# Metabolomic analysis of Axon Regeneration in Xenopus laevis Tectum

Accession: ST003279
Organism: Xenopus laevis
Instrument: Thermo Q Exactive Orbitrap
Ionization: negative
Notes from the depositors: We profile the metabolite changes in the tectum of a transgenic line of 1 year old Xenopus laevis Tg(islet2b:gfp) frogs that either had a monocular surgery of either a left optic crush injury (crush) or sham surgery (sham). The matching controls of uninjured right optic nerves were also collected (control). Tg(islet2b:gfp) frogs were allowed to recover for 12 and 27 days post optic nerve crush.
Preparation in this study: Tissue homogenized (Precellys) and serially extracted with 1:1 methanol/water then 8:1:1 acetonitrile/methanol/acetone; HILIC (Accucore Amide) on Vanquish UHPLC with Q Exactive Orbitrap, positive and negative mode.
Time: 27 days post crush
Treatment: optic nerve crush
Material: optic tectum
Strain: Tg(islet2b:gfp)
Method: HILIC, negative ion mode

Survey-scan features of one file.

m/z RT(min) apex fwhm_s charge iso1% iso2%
87.7183 1.46 7.1e3 7 - - -
312.9732 1.46 6.9e3 21 - - -
87.7202 1.46 6.6e3 10 - - -
197.8031 1.48 6.0e4 5 - - -
195.8161 1.48 4.4e4 5 - - -
162.9393 1.48 3.5e4 9 - - -
209.9488 1.48 2.1e4 6 - - -
172.0633 1.48 1.6e4 9 - - -
195.8174 1.48 1.4e4 5 - - -
170.8835 1.48 1.4e4 4 - - -
172.0778 1.48 1.3e4 7 - - -
250.1118 1.48 1.2e4 19 - - -
126.9349 1.48 1.1e4 19 - - -
135.0749 1.48 1.1e4 5 - - -
195.8188 1.48 8.4e3 6 - - -
145.0498 1.48 7.8e3 9 - - -
321.1031 1.48 7.5e3 10 - - -
144.9910 1.50 3.6e4 10 - - -
80.9736 1.51 3.3e5 18 - - -
82.9707 1.51 1.1e5 5 - - -
178.9767 1.51 6.1e4 4 - - -
352.0729 1.51 1.8e4 4 - - -
128.9320 1.51 8.6e3 16 - - -
162.8383 1.56 1.8e5 5 - - -
196.8109 1.56 8.1e4 5 - - -
172.0631 1.56 8.4e3 7 - - -
92.0061 1.58 3.3e4 4 - - -
112.9867 1.60 1.6e4 9 - - -
214.1348 1.62 2.6e5 4 1 12 -
114.0164 1.62 2.6e5 4 1 3 -
158.9903 1.62 2.4e5 6 - - -
186.1032 1.62 2.4e5 4 - - -
200.1190 1.62 2.0e5 4 - - -
155.8734 1.62 2.0e5 4 - - -
216.8768 1.62 1.8e5 4 - - -
146.9652 1.62 1.3e5 3 - - -
173.0845 1.62 1.2e5 4 - - -
257.8195 1.62 9.8e4 4 - - -
255.8224 1.62 9.6e4 4 - - -
82.9707 1.62 8.4e4 8 - - -
243.8995 1.62 7.1e4 4 - - -
156.0559 1.62 5.0e4 5 - - -
185.8652 1.62 4.5e4 3 - - -
190.9280 1.62 4.3e4 3 - - -
148.0066 1.62 3.9e4 4 - - -
259.8166 1.62 3.7e4 4 - - -
129.9748 1.62 3.7e4 4 - - -
195.8058 1.62 2.9e4 5 - - -
135.9701 1.62 2.6e4 4 - - -
186.8972 1.62 2.4e4 4 - - -
264.1359 1.62 2.2e4 4 - - -
141.8672 1.62 2.1e4 4 - - -
115.0026 1.62 1.9e4 4 - - -
143.8643 1.62 1.4e4 4 - - -
408.1795 1.62 1.4e4 4 - - -
162.9392 1.62 1.3e4 8 - - -
119.9460 1.62 1.3e4 5 - - -
197.8894 1.62 1.3e4 4 - - -
281.1261 1.62 1.2e4 4 - - -
117.0183 1.62 1.2e4 4 - - -
135.0749 1.62 1.2e4 4 - - -
190.8580 1.62 1.1e4 5 - - -
231.0711 1.62 1.1e4 6 - - -
235.0773 1.62 1.1e4 8 - - -
180.8780 1.62 1.0e4 4 - - -
236.0959 1.62 9.5e3 5 - - -
182.9880 1.62 8.9e3 8 - - -
220.1001 1.62 8.7e3 3 - - -
218.0879 1.62 8.5e3 6 - - -
213.8830 1.62 8.1e3 9 - - -
186.8637 1.62 7.5e3 8 - - -
133.9908 1.62 7.1e3 4 - - -
87.7255 1.62 6.4e3 5 - - -
92.0059 1.63 3.2e5 4 - - -
160.8413 1.63 2.9e5 7 1 3 98
196.8110 1.63 1.1e5 4 1 16 -
139.0010 1.63 8.8e4 12 - - -
200.8051 1.63 6.6e4 10 - - -
124.9831 1.63 5.2e4 3 - - -
345.1838 1.63 4.4e4 4 - - -
197.8028 1.63 3.4e4 12 - - -
138.8593 1.63 2.9e4 5 - - -
159.8687 1.63 2.9e4 4 - - -
219.0906 1.63 1.9e4 5 - - -
177.0124 1.63 1.7e4 4 - - -
381.1606 1.63 1.6e4 8 1 38 -
111.0189 1.63 1.4e4 5 - - -
392.1929 1.63 1.4e4 4 - - -
209.9488 1.63 1.4e4 6 - - -
211.0649 1.63 1.3e4 16 - - -
199.7995 1.63 1.3e4 8 - - -
195.8167 1.63 1.2e4 5 - - -
165.0186 1.63 1.1e4 5 - - -
84.0079 1.63 1.1e4 17 - - -
372.1305 1.63 1.0e4 5 - - -
288.0881 1.63 9.0e3 4 - - -
237.0905 1.63 8.9e3 5 - - -
278.1344 1.63 8.9e3 7 - - -
378.1507 1.63 8.4e3 6 - - -
183.0366 1.63 8.3e3 8 - - -
